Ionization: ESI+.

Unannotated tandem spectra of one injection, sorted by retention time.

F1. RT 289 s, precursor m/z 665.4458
mz,intensity
665.4453,100
663.4298,6
663.3873,5
663.3115,4
662.4029,4
230.1301,3
287.1743,3
389.2274,3
483.5711,2
662.5047,2
503.2822,2
324.1813,2
366.2616,2
353.2021,2
573.2624,2
383.1480,2
475.2964,2
599.3812,2
225.0717,2
245.0894,2
638.3326,2
369.2198,2

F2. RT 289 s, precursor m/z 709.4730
mz,intensity
709.4677,100
707.4183,7
705.3781,6
383.2325,5
321.1697,4
706.4310,4
707.4785,4
467.2666,4
707.3586,4
243.1729,4
315.0793,4
411.2412,4
467.0792,4
682.0107,4
417.1657,3
435.2027,3
361.2213,3
228.9001,3
324.1790,3
413.0267,3
286.2616,3
289.1854,3

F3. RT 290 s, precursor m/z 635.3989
mz,intensity
635.3934,100
633.3754,26
563.3782,19
615.3375,13
415.2345,12
564.3714,12
349.1954,11
632.3912,11
387.2303,11
209.0897,10
136.0524,10
393.1786,9
448.3002,9
335.6544,9
363.2181,9
595.2540,9
560.3300,8
218.0939,8
335.2103,8
351.2156,8
409.2563,8
633.2853,8

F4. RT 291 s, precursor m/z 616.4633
mz,intensity
616.4692,100
599.4373,61
540.0077,58
117.0894,54
175.1326,44
245.9383,34
233.1768,27
477.9867,22
267.9390,20
331.9582,20
309.9544,18
475.9891,18
393.9751,18
455.9932,16
613.3554,16
248.9181,15
247.9289,14
246.9191,14
243.9394,13
413.9803,13
212.9135,12
600.4425,12

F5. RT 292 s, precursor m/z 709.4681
mz,intensity
709.4689,100
707.4282,7
707.3716,4
117.0864,3
339.1367,3
706.5077,3
329.1581,2
377.1962,2
677.3272,2
706.4343,2
688.4102,2
706.3526,2
181.0899,2
245.0695,2
393.2558,2
705.4073,2
184.0742,2
395.2401,2
591.3456,2
648.3969,2
691.3399,2
109.1087,2

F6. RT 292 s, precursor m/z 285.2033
mz,intensity
285.2014,100
267.2015,20
205.2013,12
216.0985,12
93.0719,11
183.0673,11
192.0728,11
95.0503,10
276.1593,8
277.2135,8
121.0829,8
171.0606,8
248.0408,8
167.1082,7
230.1203,7
227.2056,6
107.0834,6
261.0409,6
175.1146,6
249.1824,5
229.0718,5

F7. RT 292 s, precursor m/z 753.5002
mz,intensity
753.4958,100
751.4974,6
181.0471,4
249.1452,4
333.2072,4
681.8652,4
150.0904,3
750.3452,3
751.3906,3
251.1447,3
209.0988,3
180.1077,3
330.0998,3
651.4124,3
201.0462,3
223.1401,3
397.2227,3
405.2317,3
549.3184,3
229.1530,3
257.0797,3
413.2007,3

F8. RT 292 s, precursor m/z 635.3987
mz,intensity
635.3937,100
563.3751,36
633.3535,27
227.1277,15
445.2297,12
632.3264,12
575.3252,10
365.1543,8
399.2512,8
402.2183,7
193.1188,7
174.1328,6
597.3367,6
147.1088,6
163.1054,6
209.1144,6
615.3433,6
201.0806,6
252.1648,6
358.1338,6
279.2348,6
356.2292,6

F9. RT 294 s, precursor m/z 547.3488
mz,intensity
547.3541,100
529.3416,58
545.3367,56
387.2413,41
359.2443,27
189.1100,27
227.1289,22
143.1060,21
245.1393,21
511.3323,19
217.1420,19
125.0956,18
530.3337,14
370.2351,13
109.0629,13
531.3073,13
263.0693,12
545.2638,12
544.3271,12
79.0563,10
369.2200,10
109.1001,10

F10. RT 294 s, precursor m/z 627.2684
mz,intensity
624.0331,100
627.2689,78
625.3184,41
439.1650,31
245.0658,26
227.1244,17
623.0237,15
624.3344,15
440.1715,14
623.4122,14
263.0809,13
542.0068,13
624.4588,13
624.4095,12
624.1022,11
467.3242,11
134.0509,10
457.1940,10
95.0527,9
213.1125,9
283.0832,9
407.2371,9

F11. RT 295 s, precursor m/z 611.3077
mz,intensity
611.3039,100
609.3451,12
609.3787,10
423.1978,9
131.0674,8
365.1943,7
608.3882,6
369.1892,5
353.1186,5
117.0667,5
202.0758,5
530.7855,5
561.8713,5
379.2802,5
438.1834,5
197.0761,4
425.2045,4
608.2841,4
329.1684,4
421.2230,4
169.1268,4
227.1250,4

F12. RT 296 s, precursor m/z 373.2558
mz,intensity
373.2561,100
371.1886,11
139.1037,9
371.2740,8
235.1411,7
353.2411,7
187.1207,7
201.1419,7
235.0913,7
182.1135,7
225.1032,7
327.1982,6
132.0681,6
255.1291,6
364.2081,6
154.0847,6
125.0969,6
225.1298,5
331.6816,5
335.2494,5
257.1253,5
313.2564,5
